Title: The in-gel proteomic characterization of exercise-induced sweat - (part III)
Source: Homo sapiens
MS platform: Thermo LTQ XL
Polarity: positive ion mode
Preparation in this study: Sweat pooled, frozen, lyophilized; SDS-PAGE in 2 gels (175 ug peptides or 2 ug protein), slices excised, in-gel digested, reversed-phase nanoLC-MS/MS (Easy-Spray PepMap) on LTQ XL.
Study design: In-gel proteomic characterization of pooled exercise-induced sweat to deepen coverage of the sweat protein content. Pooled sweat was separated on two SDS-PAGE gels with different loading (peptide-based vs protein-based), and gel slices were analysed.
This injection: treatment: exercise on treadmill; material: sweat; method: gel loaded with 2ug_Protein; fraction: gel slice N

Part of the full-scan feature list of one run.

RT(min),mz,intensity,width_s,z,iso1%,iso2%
16.98,1140.499,2.1e4,135,-,-,-
17.10,582.284,2.5e5,123,1,28,-
17.10,679.389,5.6e4,179,1,32,-
17.10,767.271,4.4e4,142,-,-,-
17.22,604.266,7.3e4,116,-,-,-
17.22,584.260,5.2e4,138,1,37,-
17.22,673.285,5.0e4,157,-,-,-
17.22,373.280,4.7e4,116,-,-,-
17.22,515.305,2.5e4,72,-,-,-
17.33,515.328,2.6e6,157,1,24,4
17.33,561.306,2.1e5,123,-,-,-
17.33,559.292,9.3e4,142,-,-,-
17.33,635.276,3.4e4,150,-,-,-
17.33,687.787,3.3e4,50,2,76,-
17.33,578.750,3.2e4,108,-,-,-
17.45,573.233,6.0e4,85,2,63,-
17.45,570.753,5.3e4,122,2,58,-
17.45,1148.466,3.1e4,114,-,-,-
17.45,1145.460,3.1e4,72,1,47,36
17.45,515.352,2.9e4,107,-,-,-
17.45,731.282,2.9e4,108,-,-,-
17.45,625.352,2.6e4,135,-,-,-
17.45,680.250,2.6e4,130,-,-,-
17.45,580.251,2.6e4,150,-,-,-
17.45,966.454,2.4e4,99,-,-,-
17.57,537.310,3.2e5,150,1,26,-
17.57,563.745,1.4e5,128,2,56,-
17.57,402.245,7.3e4,142,1,21,-
17.57,1126.484,6.8e4,128,1,46,-
17.57,637.276,3.7e4,128,-,-,-
17.57,569.247,3.6e4,94,-,-,-
17.57,865.405,3.3e4,135,-,-,-
17.57,792.353,2.7e4,36,2,154,-
17.57,475.286,2.4e4,150,-,-,-
17.57,574.736,2.3e4,107,-,-,-
17.57,572.350,2.2e4,108,-,-,-
17.70,438.267,4.4e4,150,-,-,-
17.70,721.313,3.5e4,128,-,-,-
17.70,553.273,3.0e4,122,-,-,-
17.82,623.347,4.8e5,157,1,30,-
17.82,602.368,4.6e5,157,1,20,5
17.82,416.285,2.0e5,150,-,-,-
17.82,495.252,3.1e4,120,-,-,-
17.82,775.287,3.1e4,120,1,36,-
17.82,374.239,3.0e4,113,-,-,-
17.82,774.399,2.7e4,51,-,-,-
17.94,645.329,1.4e5,142,1,29,-
17.94,625.323,4.9e4,157,-,-,-
17.94,655.283,4.7e4,157,-,-,-
17.94,589.568,3.3e4,21,-,-,-
17.94,385.218,2.6e4,142,-,-,-
17.94,597.297,2.5e4,99,-,-,-
17.94,633.798,2.3e4,35,-,-,-
17.94,743.295,2.3e4,164,-,-,-
17.94,387.130,2.0e4,136,-,-,-
18.06,531.348,1.2e6,92,1,27,4
18.06,553.330,3.1e5,70,1,23,-
18.06,667.268,5.0e4,142,1,32,-
18.06,418.264,4.7e4,100,-,-,-
18.06,555.306,4.4e4,56,1,25,-
18.06,539.285,4.2e4,99,-,-,-
18.06,576.316,2.4e4,63,-,-,-
18.06,667.310,2.3e4,142,-,-,-
18.06,689.250,2.2e4,130,-,-,-
18.06,651.298,2.1e4,63,-,-,-
18.06,875.289,2.0e4,101,-,-,-
18.18,431.260,1.2e5,179,1,19,-
18.18,717.351,4.2e4,113,1,36,-
18.18,569.294,3.0e4,70,-,-,-
18.18,705.269,2.3e4,70,-,-,-
18.18,803.242,2.1e4,122,-,-,-
18.30,639.311,1.2e5,157,1,25,-
18.30,611.336,4.7e4,78,-,-,-
18.30,365.148,2.5e4,143,-,-,-
18.30,637.254,2.2e4,63,-,-,-
18.41,601.365,1.6e6,164,-,-,-
18.41,417.289,4.2e4,164,-,-,-
18.41,523.233,3.3e4,78,2,56,-
18.51,698.367,8.0e5,92,1,33,-
18.51,589.353,3.0e5,136,1,26,8
18.51,502.322,1.2e5,122,1,26,-
18.51,722.326,9.7e4,78,1,34,-
18.51,796.334,8.2e4,122,1,44,-
18.51,730.304,6.1e4,129,-,-,-
18.51,643.314,4.5e4,56,-,-,-
18.51,818.316,4.5e4,114,-,-,-
18.51,834.281,3.2e4,115,-,-,-
18.51,751.279,3.0e4,71,-,-,-
18.51,699.333,2.4e4,150,-,-,-
18.62,676.385,3.9e6,114,1,32,7
18.62,714.332,1.9e5,129,1,36,11
18.62,742.332,6.5e4,114,1,36,-
18.62,774.352,4.9e4,165,1,44,-
18.62,729.296,4.9e4,99,-,-,-
18.62,736.314,4.6e4,107,1,28,-
18.62,762.392,4.1e4,57,2,66,-
18.62,401.238,3.3e4,107,-,-,-
18.62,740.367,2.6e4,72,-,-,-
18.62,570.272,2.3e4,57,-,-,-
18.62,508.597,2.1e4,49,3,67,-
18.62,684.322,2.1e4,122,-,-,-
18.74,720.350,2.0e5,122,1,37,-
18.74,700.344,1.9e5,122,1,37,13
18.74,389.238,1.6e5,129,1,18,-
18.74,814.336,2.4e4,92,-,-,-
18.74,370.687,2.4e4,43,-,-,-
18.74,840.297,2.1e4,114,-,-,-
18.87,765.274,2.5e4,92,1,49,-
18.87,828.325,2.4e4,78,-,-,-
18.87,752.286,2.2e4,129,-,-,-
18.87,550.332,2.1e4,99,-,-,-
18.99,741.309,4.1e4,158,-,-,-
18.99,733.407,3.8e4,94,-,-,-
18.99,731.309,2.4e4,64,-,-,-
19.11,774.306,4.5e4,158,-,-,-
19.11,758.297,2.5e4,107,-,-,-
19.23,513.312,9.9e4,51,-,-,-
19.23,604.274,3.1e4,116,1,31,-
19.23,559.227,2.8e4,44,-,-,-
19.23,798.311,2.7e4,129,-,-,-
19.35,812.299,3.6e4,144,-,-,-
19.48,555.747,8.9e4,51,2,67,-
19.48,601.514,3.3e4,51,-,-,-
19.48,1110.489,3.2e4,51,1,60,-
19.48,683.288,2.0e4,121,-,-,-
19.60,643.855,3.6e5,36,2,90,-
19.60,476.281,1.7e5,29,-,-,-
19.60,1286.704,1.4e5,36,1,73,-
19.60,570.286,1.2e5,21,-,-,-
19.60,587.313,1.1e5,21,-,-,-
19.60,654.846,7.4e4,29,2,56,-
19.60,717.423,4.4e4,36,-,-,-
19.60,683.369,3.5e4,21,-,-,-
19.60,429.572,3.2e4,51,3,96,-
19.60,601.764,2.8e4,29,-,-,-
19.60,873.406,2.6e4,102,-,-,-
19.60,542.292,2.5e4,65,-,-,-
19.60,386.021,2.1e4,234,-,-,-
19.60,666.338,2.0e4,51,-,-,-
19.72,604.339,1.2e5,36,1,25,-
19.72,662.828,2.8e4,43,2,72,-
19.72,802.369,2.5e4,95,1,53,-
19.72,655.831,2.2e4,29,-,-,-
19.83,633.282,5.3e4,29,1,32,-
19.83,660.294,2.4e4,124,-,-,-
20.33,531.091,2.7e4,147,-,-,-
20.94,589.258,2.4e4,139,1,49,-
21.06,610.793,1.7e6,29,2,58,-
21.06,578.794,2.4e5,29,-,-,-
21.06,461.234,1.1e5,44,-,-,-
21.06,560.302,1.0e5,52,1,24,-
21.06,673.386,9.1e4,36,-,-,-
21.06,781.425,4.7e4,37,1,44,-
21.06,630.268,3.9e4,21,-,-,-
21.06,597.286,3.8e4,29,-,-,-
21.17,1045.561,6.9e5,30,1,49,17
21.17,758.413,4.3e5,30,1,34,-
21.17,523.283,4.0e5,30,2,47,-
21.17,932.477,2.8e5,30,1,40,10
21.17,661.361,2.2e5,37,1,30,-
21.17,379.710,1.8e5,30,2,26,-
21.17,845.445,1.7e5,30,1,41,-
21.17,590.324,1.4e5,30,1,29,-
21.17,542.256,5.6e4,30,2,46,-
21.17,1152.518,3.9e4,44,1,80,-
21.17,535.263,3.6e4,30,-,-,-
21.17,534.776,3.1e4,30,-,-,-
21.17,359.167,2.5e4,30,-,-,-
21.30,423.226,8.9e4,30,2,48,-
21.30,489.276,5.7e4,30,-,-,-
21.30,1067.543,4.5e4,30,-,-,-
21.30,376.193,3.1e4,30,-,-,-
21.42,459.034,3.0e4,212,-,-,-
21.55,692.407,3.6e5,44,1,33,6
21.55,805.385,1.8e5,52,1,45,-
21.55,714.388,2.3e4,45,-,-,-
21.55,827.369,2.2e4,29,-,-,-
21.68,624.298,2.9e4,45,2,115,-
21.68,583.354,2.3e4,81,-,-,-
21.68,656.049,2.2e4,37,-,-,-
21.80,486.061,3.1e4,124,-,-,-
21.80,656.300,2.7e4,37,-,-,-
21.92,601.788,6.3e5,59,2,63,-
21.92,1109.457,2.2e5,37,-,-,-
21.92,484.066,1.6e5,154,-,-,-
21.92,643.273,5.6e4,59,-,-,-
21.92,603.292,3.6e4,44,-,-,-
21.92,615.278,2.2e4,37,-,-,-
22.04,708.137,6.9e4,88,1,27,22
22.04,473.089,2.7e4,139,-,-,-
22.04,444.073,2.1e4,110,-,-,-
22.16,686.155,5.5e4,88,1,30,16
22.16,424.057,2.8e4,116,-,-,-
22.29,466.997,7.3e4,187,1,15,24
22.29,880.401,3.0e4,51,-,-,-
22.41,462.084,1.0e5,139,-,-,-
22.41,870.538,6.5e4,29,-,-,-
22.41,446.019,3.8e4,172,-,-,-
22.41,865.061,3.8e4,110,-,-,-
22.41,875.336,3.1e4,36,-,-,-
22.41,485.069,2.6e4,124,-,-,-
22.41,437.052,2.4e4,140,-,-,-
22.41,427.005,2.0e4,170,-,-,-
22.53,717.423,2.9e5,36,-,-,-
22.53,465.022,1.6e5,164,-,-,-
22.53,476.281,1.5e5,29,-,-,-
22.53,860.394,1.2e5,21,-,-,-
22.53,591.786,7.4e4,36,-,-,-
22.53,587.312,5.9e4,51,-,-,-
22.53,447.011,5.1e4,172,-,-,-
22.53,442.192,4.1e4,21,-,-,-
22.53,977.025,2.4e4,117,-,-,-
22.53,461.000,2.2e4,160,-,-,-
22.65,579.807,1.7e6,36,2,58,-
22.65,443.039,1.6e6,178,-,-,-
22.65,1158.609,1.2e6,29,1,62,20
22.65,943.518,1.0e6,29,1,46,13
22.65,472.262,7.2e5,29,2,46,-
22.65,604.339,3.3e5,29,-,-,-
22.65,846.466,3.0e5,29,-,-,-
22.65,445.035,2.7e5,171,-,-,-
22.65,598.781,1.0e5,36,-,-,-
22.65,473.969,6.0e4,157,-,-,-
22.65,457.055,4.1e4,161,-,-,-
22.65,562.986,3.3e4,140,1,23,-
22.65,494.981,2.8e4,150,-,-,-
22.65,485.980,2.7e4,156,-,-,-
22.65,438.084,2.6e4,132,-,-,-
22.65,807.396,2.4e4,51,-,-,-
22.65,859.138,2.2e4,103,-,-,-
22.77,421.058,1.2e6,143,1,12,16
22.77,445.016,3.1e5,164,-,-,-
22.77,863.090,1.2e5,116,1,35,24
22.77,885.072,5.0e4,116,1,28,31
22.77,629.360,4.6e4,94,1,34,-
22.77,403.047,3.1e4,148,-,-,-
22.77,464.974,2.9e4,152,-,-,-
22.77,915.032,2.8e4,110,-,-,-
22.89,459.004,1.3e5,171,-,-,-
22.89,383.007,4.3e4,178,-,-,-
22.89,467.017,3.0e4,157,-,-,-
22.89,435.073,2.3e4,109,-,-,-
22.89,466.025,2.2e4,136,-,-,-
22.89,578.952,2.2e4,185,-,-,-
23.01,1081.550,2.3e5,29,1,53,17
23.01,444.043,2.1e5,171,-,-,-
23.01,541.278,1.6e5,29,2,47,-
23.01,867.418,1.4e5,29,1,38,-
23.01,841.108,1.2e5,110,1,32,37
23.01,474.977,1.1e5,178,-,-,-
23.01,648.406,8.9e4,37,1,26,-
23.01,556.970,6.5e4,178,1,15,-
23.01,858.135,5.8e4,110,-,-,-
23.01,487.003,5.0e4,172,1,16,20
23.01,446.038,3.4e4,179,-,-,-
23.01,488.979,2.9e4,152,-,-,-
23.01,502.968,2.9e4,158,-,-,-
23.01,469.975,2.6e4,172,-,-,-
23.01,404.031,2.4e4,149,-,-,-
23.01,860.131,2.3e4,109,1,40,-
23.01,467.970,2.1e4,152,-,-,-
23.01,447.030,2.0e4,142,-,-,-
23.13,572.997,6.6e4,152,-,-,-
23.13,702.132,4.8e4,52,1,30,25
23.13,724.115,4.2e4,72,1,32,34
23.13,993.048,2.8e4,117,-,-,-
23.38,617.801,2.6e4,76,-,-,-
23.50,602.796,1.3e5,36,-,-,-
23.50,873.465,2.9e4,29,-,-,-
23.63,628.376,7.0e4,33,-,-,-
23.63,363.218,6.1e4,28,-,-,-
23.63,371.228,3.5e4,33,-,-,-
23.63,880.453,2.9e4,21,-,-,-
23.63,383.228,2.7e4,33,-,-,-
23.63,650.754,2.1e4,40,-,-,-
23.74,842.507,3.7e6,33,1,45,11
23.74,672.402,2.1e6,40,1,32,7
23.74,472.286,1.8e6,33,1,20,2
23.74,571.354,1.1e6,33,1,28,4
23.74,421.757,6.5e5,33,2,45,-
23.74,385.255,1.9e5,46,1,17,-
23.74,412.752,1.8e5,28,2,42,-
23.74,725.428,1.6e5,40,1,32,-
23.74,864.489,1.5e5,33,1,46,-
23.74,440.730,1.3e5,28,2,40,-
23.74,368.228,8.0e4,40,-,-,-
23.74,433.736,6.8e4,28,-,-,-
23.74,654.391,6.5e4,40,1,34,-
23.74,866.466,6.0e4,28,-,-,-
23.74,940.474,5.5e4,33,1,44,-
23.74,353.217,4.9e4,33,-,-,-
23.74,886.471,4.5e4,33,-,-,-
23.74,682.386,3.9e4,33,1,36,-
23.74,372.223,3.3e4,28,-,-,-
23.74,746.447,3.2e4,40,-,-,-
23.74,624.808,2.7e4,26,-,-,-
23.74,482.271,2.0e4,28,-,-,-
23.85,584.302,3.4e5,26,2,59,-
23.85,802.428,9.5e4,46,1,43,-
23.85,370.026,3.1e4,170,-,-,-
23.85,411.707,2.9e4,39,-,-,-
23.96,385.186,4.1e4,47,-,-,-
23.96,466.228,4.0e4,40,1,21,-
23.96,856.521,3.3e4,25,-,-,-
23.96,654.344,2.6e4,40,-,-,-
24.06,558.288,3.0e6,54,2,61,-
24.06,782.438,1.9e6,47,1,41,10
24.06,1115.571,1.6e6,32,1,58,18
24.06,685.386,1.3e6,47,1,34,7
24.06,391.723,1.0e6,40,2,37,-
24.06,853.475,5.5e5,47,1,45,11
24.06,968.502,4.7e5,47,1,52,15
24.06,427.241,2.8e5,40,2,39,-
24.06,428.765,2.4e5,39,2,45,-
24.06,395.191,2.3e5,47,1,19,-
24.06,494.259,2.1e5,47,1,25,-
24.06,565.296,1.7e5,47,1,31,-
24.06,397.207,1.5e5,47,1,20,-
24.06,577.262,1.5e5,40,2,51,-
24.06,459.291,1.3e5,40,1,20,-
24.06,468.244,1.2e5,40,1,22,-
24.06,636.333,1.1e5,40,1,37,-
24.06,388.254,1.1e5,40,-,-,-
24.06,1137.553,1.1e5,32,1,71,-
24.06,588.333,9.9e4,40,1,21,-
24.06,369.212,9.1e4,40,-,-,-
24.06,570.267,9.0e4,47,2,57,-
24.06,431.191,9.0e4,40,1,23,-
24.06,549.283,8.9e4,47,2,63,-
24.06,466.264,8.7e4,40,-,-,-
24.06,367.197,7.8e4,47,-,-,-
24.06,569.279,6.6e4,47,2,69,-
24.06,1153.517,6.0e4,40,1,64,-
24.06,1139.524,5.9e4,40,1,75,-
24.06,581.257,4.8e4,32,2,40,-
24.06,539.281,4.8e4,40,-,-,-
24.06,537.301,4.3e4,32,-,-,-
24.06,1169.488,3.7e4,40,1,42,-
24.06,585.247,3.5e4,32,2,58,-
24.06,588.253,3.5e4,33,2,63,-
24.06,440.249,3.3e4,47,-,-,-
24.06,728.323,3.0e4,47,1,32,-
24.06,580.772,3.0e4,40,-,-,-
24.06,559.749,2.4e4,69,-,-,-
24.06,589.240,2.4e4,33,-,-,-
24.06,369.176,2.2e4,62,-,-,-
24.06,590.750,2.1e4,40,-,-,-
24.06,1168.483,2.0e4,32,-,-,-
24.16,1238.554,2.8e4,20,-,-,-
24.16,764.429,2.5e4,47,-,-,-
24.16,608.338,2.2e4,40,-,-,-
24.27,719.392,2.8e4,49,-,-,-
24.39,733.386,1.3e5,29,1,36,-
24.39,901.160,4.4e4,49,1,41,-
24.51,743.439,2.3e6,90,1,38,8
24.51,435.773,6.4e5,29,2,39,-
24.51,359.192,1.1e5,90,1,18,-
24.51,771.433,7.0e4,29,-,-,-
24.51,879.178,4.3e4,57,1,46,38
24.51,699.413,4.3e4,83,-,-,-
24.51,586.800,2.7e4,69,2,43,-
24.51,454.265,2.4e4,62,-,-,-
24.51,684.122,2.2e4,127,-,-,-
24.63,390.238,1.1e5,66,1,27,-
24.63,956.357,2.5e4,30,-,-,-
24.63,590.225,2.5e4,66,-,-,-
24.75,536.306,1.5e6,58,1,27,5
24.75,580.270,1.4e5,66,1,27,-
24.75,423.222,6.4e4,58,1,21,-
24.75,574.252,4.5e4,81,1,27,-
24.75,601.229,2.7e4,44,-,-,-
24.75,634.227,2.2e4,44,-,-,-
25.00,704.380,1.2e5,44,1,27,-
25.00,475.011,2.4e4,111,-,-,-
25.13,461.242,6.4e4,44,-,-,-
25.13,411.708,6.1e4,44,-,-,-
25.13,514.254,3.2e4,44,-,-,-
25.24,627.818,2.2e6,29,-,-,-
25.24,822.409,1.5e5,36,1,40,9
25.24,480.218,1.1e5,36,-,-,-
25.24,595.281,4.5e4,36,-,-,-
25.48,624.809,3.1e4,30,2,74,-
25.61,595.036,1.7e5,75,1,21,-
25.61,573.054,1.6e5,68,1,19,21
25.61,597.016,6.2e4,75,1,21,19
25.61,588.095,3.3e4,60,-,-,-
25.61,1004.506,2.7e4,30,-,-,-
25.61,502.756,2.7e4,23,-,-,-
25.61,566.113,2.5e4,53,-,-,-
25.61,611.000,2.2e4,68,1,22,-
25.61,627.326,2.0e4,30,-,-,-
25.73,817.897,2.9e5,23,2,86,-
25.73,1121.545,3.4e4,23,-,-,-
25.86,617.018,2.1e4,60,-,-,-
26.12,688.385,7.9e4,30,-,-,-
26.12,796.454,3.1e4,30,1,43,-
26.12,565.798,2.7e4,30,-,-,-
26.24,854.505,3.5e4,23,1,44,-
26.50,1127.570,2.3e4,38,-,-,-
26.50,615.803,2.0e4,54,-,-,-
